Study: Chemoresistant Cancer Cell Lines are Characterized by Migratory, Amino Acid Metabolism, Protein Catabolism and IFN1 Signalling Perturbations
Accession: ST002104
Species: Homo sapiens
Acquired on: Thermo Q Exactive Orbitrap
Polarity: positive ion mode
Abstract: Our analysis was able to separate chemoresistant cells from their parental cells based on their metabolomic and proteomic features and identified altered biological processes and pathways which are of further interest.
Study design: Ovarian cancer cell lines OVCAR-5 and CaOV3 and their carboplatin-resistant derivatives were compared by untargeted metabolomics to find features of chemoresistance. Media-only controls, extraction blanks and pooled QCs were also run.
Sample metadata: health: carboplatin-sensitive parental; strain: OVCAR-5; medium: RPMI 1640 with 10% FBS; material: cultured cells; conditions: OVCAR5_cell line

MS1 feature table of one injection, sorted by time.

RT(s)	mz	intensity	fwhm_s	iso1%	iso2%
772	417.7746	1.6e6	64	-	-
772	184.0862	7.8e5	11	-	-
773	123.0442	3.0e6	14	-	-
773	144.9626	1.9e6	27	-	-
773	210.8988	1.3e6	75	-	-
773	414.7807	8.6e5	33	-	-
773	145.0994	7.1e5	14	-	-
774	214.1000	1.4e6	35	-	-
775	343.2338	1.2e6	13	-	-
775	202.0824	9.8e5	15	-	-
775	145.1052	8.9e5	12	-	-
775	90.0915	7.5e5	39	-	-
776	144.9941	3.2e6	71	-	-
776	283.8178	2.2e6	68	-	-
776	285.0293	1.3e6	13	-	-
776	327.8464	1.2e6	65	-	-
776	285.8168	1.2e6	55	-	-
776	212.1162	9.4e5	15	-	-
776	172.1209	6.7e5	13	-	-
776	400.2437	6.7e5	20	-	-
776	209.9147	6.0e5	30	-	-
776	147.0035	5.9e5	5	-	-
776	248.0270	1.3e6	19	-	-
776	413.2881	5.9e5	15	-	-
777	197.0898	8.8e5	17	-	-
777	664.1157	7.8e5	25	-	-
777	951.0396	7.0e5	14	-	-
778	144.9703	2.9e6	101	-	-
778	220.0639	1.2e6	14	-	-
778	178.1226	7.5e5	32	-	-
779	278.1055	2.0e6	16	-	-
779	176.1112	1.5e6	15	-	-
779	504.7092	1.5e6	64	-	-
779	300.2040	6.8e5	17	-	-
780	349.1175	2.6e6	21	16	-
780	290.2093	1.4e6	19	-	-
780	244.8785	8.5e5	28	-	-
780	242.8805	7.3e5	24	-	-
780	103.9515	5.6e5	14	-	-
782	144.9351	1.1e6	55	-	-
782	375.2390	6.0e5	23	-	-
783	247.0577	2.0e6	10	-	-
783	156.1022	9.0e5	12	-	-
783	146.9565	6.0e5	11	-	-
784	144.9919	2.9e6	73	-	-
784	144.9620	2.5e6	12	-	-
784	145.0052	2.2e6	5	-	-
784	146.9898	1.3e6	45	-	-
784	276.1957	1.1e6	65	-	-
784	134.0812	1.0e6	15	-	-
784	146.9601	1.0e6	31	-	-
784	147.0037	9.9e5	5	-	-
784	401.1762	9.6e5	14	-	-
784	175.1192	7.2e5	8	-	-
785	384.1501	1.8e6	15	-	-
785	281.8199	1.7e6	62	-	-
785	196.8842	1.5e6	70	-	-
785	277.0893	8.3e5	12	-	-
785	191.1029	7.2e5	14	-	-
785	412.7831	5.6e5	10	-	-
785	233.8906	5.6e5	13	-	-
786	146.9683	1.2e6	59	-	-
786	129.0659	8.6e5	9	-	-
786	145.0292	1.0e6	23	-	-
786	146.9706	1.0e6	10	-	-
786	146.9962	7.7e5	21	-	-
786	472.3771	5.7e5	43	-	-
787	406.1317	2.0e6	15	19	-
787	950.8189	9.6e5	9	-	-
787	146.9643	7.3e5	15	-	-
787	372.7509	6.9e5	42	-	-
788	259.0923	1.0e6	11	-	-
788	203.1029	7.9e5	15	-	-
788	215.0354	7.4e5	22	-	-
789	146.9926	1.3e6	59	-	-
789	144.9375	9.7e5	45	-	-
790	144.9977	1.9e6	54	-	-
790	323.8505	1.8e6	75	-	-
790	175.1192	9.9e5	10	-	-
791	144.9727	2.7e6	39	-	-
791	212.8972	1.0e6	68	-	-
792	233.0631	1.0e6	13	-	-
792	131.9617	6.8e5	28	-	-
792	119.0896	6.6e5	43	-	-
792	210.0173	6.5e5	14	-	-
792	249.1845	6.4e5	48	-	-
793	149.0269	1.1e6	10	-	-
793	143.0813	5.9e5	12	-	-
794	146.1652	1.3e6	99	-	-
794	147.0030	7.6e5	8	-	-
794	130.0862	7.1e5	21	-	-
795	689.1143	5.7e5	11	-	-
796	145.0013	2.5e6	31	-	-
796	188.0352	2.3e6	13	-	-
796	144.9663	1.6e6	15	-	-
796	502.7111	1.5e6	65	-	-
796	290.1281	1.1e6	15	-	-
796	144.9572	9.5e5	8	-	-
796	500.7127	7.0e5	49	-	-
796	340.2171	6.0e5	7	-	-
796	352.7550	6.0e5	8	-	-
796	235.8883	5.8e5	9	-	-
796	172.0670	2.5e6	13	-	-
796	276.7276	1.3e6	35	42	-
797	710.0937	7.4e5	16	-	-
797	146.9962	5.6e5	16	-	-
800	667.1342	1.5e6	16	-	-
800	333.5695	1.2e6	14	-	-
800	232.1658	1.1e6	5	-	-
800	146.9706	1.0e6	7	-	-
800	431.9343	6.1e5	16	-	-
801	688.1124	1.4e6	15	-	-
801	176.0917	6.2e5	27	-	-
802	194.1026	2.2e6	36	-	-
802	236.1499	1.3e6	16	-	-
803	106.9716	2.6e6	17	-	-
804	144.9635	1.8e6	33	-	-
804	146.9640	6.6e5	9	-	-
806	830.0418	6.1e5	5	-	-
806	146.9999	1.1e6	20	-	-
807	277.0892	1.1e6	15	-	-
808	174.0333	2.8e6	33	-	-
809	225.0345	8.2e5	15	-	-
810	144.9657	9.8e5	12	-	-
810	212.1285	5.8e5	16	-	-
810	324.8656	5.6e5	11	-	-
811	145.0495	1.8e6	8	-	-
811	128.9584	1.1e6	4	-	-
811	163.0602	6.8e5	8	-	-
811	178.0861	6.4e5	18	-	-
811	215.0942	6.4e5	18	-	-
811	272.1339	6.1e5	13	-	-
811	198.9955	5.8e5	9	-	-
812	198.0971	3.0e6	14	-	-
812	236.0724	2.7e6	14	-	-
812	144.9662	1.0e6	12	-	-
812	212.1162	9.4e5	13	-	-
812	703.4978	7.6e5	30	-	-
812	371.0161	6.0e5	22	-	-
812	706.9455	5.6e5	13	-	-
813	128.9628	8.3e5	6	-	-
813	375.1981	6.8e5	12	-	-
814	244.0790	2.3e6	16	-	-
814	260.1712	7.9e5	8	-	-
814	132.0655	6.4e5	15	-	-
815	333.5643	1.6e6	13	-	-
815	309.0168	1.0e6	16	-	-
815	127.0390	1.0e6	13	-	-
815	247.0166	8.4e5	11	-	-
815	256.0591	7.4e5	15	-	-
815	149.0231	6.8e5	16	-	-
816	354.0767	9.2e5	10	-	-
816	563.8918	5.8e5	39	-	-
816	310.1131	2.0e6	11	-	-
816	332.0950	1.8e6	12	-	-
816	792.0615	1.5e6	13	-	-
816	622.9634	1.3e6	15	-	-
816	204.0868	9.1e5	18	-	-
816	290.2090	8.6e5	12	-	-
817	348.0701	2.8e6	13	-	-
817	395.2149	2.6e6	51	-	-
817	136.0619	8.0e5	18	-	-
817	564.0501	7.0e5	14	-	-
817	205.1182	6.4e5	14	-	-
818	542.0687	2.4e6	12	-	-
818	104.1069	1.6e6	7	-	-
818	960.0245	5.8e5	9	-	-
819	147.9981	8.7e5	13	-	-
819	146.0813	7.4e5	9	-	-
820	128.9437	8.8e5	13	-	-
820	730.0611	7.6e5	12	-	-
820	428.0361	7.2e5	11	-	-
821	128.9632	1.0e6	8	-	-
821	876.0401	9.4e5	11	-	-
821	152.9483	7.0e5	23	-	-
821	250.1609	6.9e5	16	-	-
822	168.0768	9.7e5	17	-	-
822	190.9538	7.1e5	6	-	-
822	464.8353	6.1e5	13	-	-
824	621.3817	5.9e5	9	-	-
825	128.9346	1.4e6	11	-	-
825	258.1710	1.3e6	10	-	-
825	128.9700	1.3e6	27	-	-
825	446.1589	1.1e6	11	-	-
826	362.0834	3.5e6	17	-	-
826	144.9667	1.1e6	5	-	-
826	306.0886	1.1e6	14	-	-
826	405.2075	1.1e6	18	-	-
827	221.0182	2.6e6	15	-	-
827	283.1100	1.6e6	15	-	-
827	256.0286	9.0e5	15	-	-
827	554.0204	8.3e5	8	-	-
828	183.0863	1.9e6	15	-	-
828	273.0941	1.9e6	10	-	-
828	384.0654	1.5e6	9	-	-
828	386.0558	1.4e6	12	-	-
828	361.0869	1.2e6	13	-	-
829	408.0378	1.5e6	13	-	-
829	227.0504	1.4e6	12	-	-
829	260.2172	1.1e6	15	-	-
829	212.0844	1.0e6	9	-	-
829	616.0199	9.3e5	7	-	-
829	492.0207	7.5e5	9	-	-
829	721.9825	6.4e5	6	-	-
829	261.6052	6.3e5	12	-	-
830	470.0385	2.1e6	9	-	-
830	86.0966	2.0e6	13	-	-
830	198.9745	1.8e6	12	-	-
830	98.9845	1.7e6	11	-	-
830	342.0663	1.7e6	9	-	-
830	448.1751	1.6e6	13	-	-
830	700.0024	1.3e6	9	-	-
830	532.0391	1.3e6	13	-	-
830	309.1295	1.1e6	21	-	-
830	90.0550	1.1e6	15	-	-
830	537.1960	1.0e6	11	-	-
830	234.9304	9.0e5	15	-	-
830	144.9360	8.7e5	15	-	-
830	340.2810	7.5e5	13	-	-
830	103.9588	7.5e5	15	-	-
830	128.9141	7.1e5	13	-	-
831	261.1177	1.7e6	15	-	-
831	324.0555	1.2e6	5	-	-
831	147.0223	9.2e5	15	-	-
831	451.9894	7.2e5	10	-	-
832	128.9390	1.0e6	16	-	-
834	285.8167	7.6e5	18	-	-
835	258.2193	1.4e6	4	-	-
835	171.0959	7.4e5	20	-	-
836	352.7549	7.9e5	17	-	-
836	504.7090	7.8e5	18	-	-
836	402.1436	7.5e5	11	-	-
836	215.0354	6.7e5	20	-	-
837	238.9144	1.0e6	21	-	-
838	144.9628	2.2e6	13	-	-
838	146.9599	9.7e5	19	-	-
838	327.8464	7.0e5	24	-	-
839	145.0011	1.9e6	8	-	-
839	145.0279	9.6e5	29	-	-
839	147.0004	7.6e5	14	-	-
839	128.9932	6.6e5	5	-	-
840	144.9667	1.4e6	12	-	-
840	249.1845	7.0e5	22	-	-
840	146.9646	6.1e5	8	-	-
841	144.9941	2.7e6	21	-	-
841	549.8687	1.3e6	27	-	-
841	146.9926	1.1e6	13	-	-
842	144.9377	9.0e5	20	-	-
842	128.9149	7.2e5	15	-	-
842	340.2811	6.4e5	10	-	-
843	324.8255	6.4e5	15	-	-
844	464.8340	8.3e5	5	-	-
844	124.0869	6.7e5	19	-	-
845	663.8465	2.0e6	29	-	-
845	284.0797	1.9e6	16	-	-
845	363.2436	7.4e5	10	-	-
845	154.9468	6.9e5	18	-	-
846	132.9647	2.0e6	100	-	-
846	144.9977	1.5e6	26	-	-
846	873.8007	1.4e6	21	-	-
846	128.9668	1.4e6	18	-	-
846	210.8988	1.3e6	12	-	-
846	341.8851	1.1e6	17	-	-
846	1158.7217	1.0e6	14	-	-
846	146.9683	1.0e6	24	-	-
846	145.0275	1.0e6	10	-	-
846	590.8566	9.9e5	25	-	-
846	957.7815	8.4e5	9	-	-
846	175.1192	7.6e5	15	-	-
846	212.8971	7.4e5	21	-	-
846	171.1490	6.8e5	12	-	-
846	144.9923	2.0e6	28	-	-
846	152.9484	1.5e6	24	-	-
846	95.0605	1.1e6	26	-	-
846	146.9898	8.3e5	10	-	-
846	144.9340	7.8e5	6	-	-
846	487.8685	7.7e5	13	-	-
846	276.1956	5.9e5	10	-	-
847	174.0873	1.5e6	15	-	-
847	695.8493	1.2e6	25	-	-
847	263.0735	1.0e6	13	-	-
847	1063.7494	7.9e5	8	-	-
847	780.8298	7.0e5	10	-	-
847	398.8846	6.4e5	15	-	-
847	331.2533	6.2e5	6	-	-
848	1198.7374	1.2e6	23	-	-
848	212.0845	6.8e5	12	-	-
848	314.9028	5.6e5	7	-	-
849	1136.7402	3.6e6	29	-	-
849	738.8108	3.6e6	26	-	-
849	676.8096	2.6e6	30	-	-
849	705.8379	2.3e6	14	-	-
849	128.9916	8.4e5	11	-	-
849	612.8702	8.2e5	14	-	-
849	1178.7280	6.8e5	9	-	-
850	1114.7596	3.0e6	25	17	-
850	747.8293	2.1e6	24	-	-
850	145.0033	1.9e6	14	-	-
850	372.0106	1.7e6	14	-	-
850	431.9353	9.3e5	8	-	-
850	1041.7642	6.4e5	6	-	-
850	320.2181	6.4e5	15	-	-
850	235.0134	6.0e5	8	-	-
850	446.8741	5.9e5	8	-	-
851	370.0127	3.6e6	16	-	-
851	154.0476	2.3e6	8	-	-
851	128.9624	1.8e6	25	-	-
851	90.0545	1.4e6	6	-	-
851	811.8004	1.1e6	12	-	-
851	433.9329	7.9e5	8	-	-
851	413.8599	7.5e5	5	-	-
852	717.8317	1.3e6	24	-	-
852	1074.7374	1.2e6	20	-	-
852	170.9502	9.0e5	13	-	-
852	658.7736	6.9e5	8	-	-
853	208.9384	2.9e6	37	-	-
853	358.8928	2.9e6	31	-	-
853	281.9928	2.9e6	13	-	-
853	114.0552	2.3e6	12	-	-
853	842.8008	2.1e6	24	-	-
853	674.8373	2.0e6	22	-	-
853	387.9580	1.9e6	13	-	-
853	621.8557	1.8e6	18	-	-
853	727.8196	1.3e6	20	-	-
853	128.9157	8.9e5	6	-	-
853	720.7741	5.7e5	5	-	-
854	508.8464	3.4e6	28	-	-
854	906.7738	2.4e6	21	-	-
854	128.9636	2.1e6	14	-	-
854	86.0600	2.0e6	13	-	-
854	926.7813	1.6e6	15	-	-
854	563.8915	1.5e6	8	-	-
854	643.8377	1.3e6	20	-	-
854	579.8644	9.2e5	19	-	-
854	634.8506	7.4e5	18	-	-
854	1242.7023	6.9e5	11	-	-
855	822.7926	2.8e6	26	-	-
855	128.9701	2.2e6	24	-	-
855	486.8378	2.0e6	26	-	-
855	831.8112	2.0e6	17	-	-
855	321.9855	1.9e6	8	-	-
855	134.0697	1.8e6	9	-	-
855	614.8099	1.7e6	27	-	-
855	365.9757	1.7e6	9	-	-
855	343.9933	1.2e6	10	-	-
855	656.3847	9.5e5	8	-	-
855	217.1294	8.2e5	8	-	-
856	1052.7574	3.3e6	26	-	-
856	636.7922	1.7e6	8	-	-
856	198.0115	1.6e6	12	-	-
856	511.9631	1.6e6	18	-	-
856	382.9039	1.0e6	12	-	-
856	130.9579	2.6e6	43	-	-
856	1220.7227	2.4e6	25	-	-
856	282.1195	2.2e6	23	-	-
856	789.8183	2.2e6	8	-	-
856	698.7909	1.8e6	11	-	-
856	530.8286	1.7e6	28	-	-
856	404.2323	1.1e6	21	-	-
856	176.0295	1.1e6	10	-	-
856	760.7910	9.5e5	20	-	-
856	359.9216	9.1e5	28	-	-
856	759.3214	6.9e5	7	-	-
857	595.9444	3.4e6	13	-	-
857	763.9080	1.9e6	9	-	-
857	617.9236	1.6e6	13	-	-
857	601.8471	1.5e6	11	-	-
857	528.8878	1.2e6	26	-	-
857	128.9929	1.1e6	9	-	-
857	427.9793	7.6e5	10	-	-
857	555.9239	7.4e5	10	-	-
858	131.3131	2.9e6	14	-	-
858	592.8310	2.3e6	32	-	-
858	128.9436	1.8e6	39	-	-
858	698.3738	1.7e6	7	-	-
858	318.8807	1.1e6	10	-	-
858	533.9426	8.9e5	8	-	-
859	132.8471	2.9e6	15	-	-
859	679.9254	1.7e6	14	-	-
859	449.9587	1.1e6	11	-	-
859	262.0357	9.3e5	8	-	-
860	235.0251	3.6e6	8	-	-
860	87.0789	3.2e6	9	-	-
860	552.8101	2.9e6	25	-	-
860	573.9677	2.8e6	11	-	-
860	381.9037	1.4e6	17	-	-
860	128.9405	1.4e6	23	-	-
860	190.9538	1.1e6	17	-	-
860	741.9300	1.0e6	9	-	-
861	128.9364	2.0e6	15	-	-
861	237.0229	1.8e6	11	-	-
861	427.9862	1.6e6	5	-	-
861	321.9977	1.6e6	7	-	-
862	847.8875	2.0e6	6	-	-
862	344.0055	1.8e6	9	-	-
862	327.9534	1.2e6	7	-	-
862	275.9136	1.2e6	25	-	-
862	128.9150	1.1e6	14	-	-
862	92.0585	9.0e5	15	-	-
863	657.9504	1.1e6	5	-	-
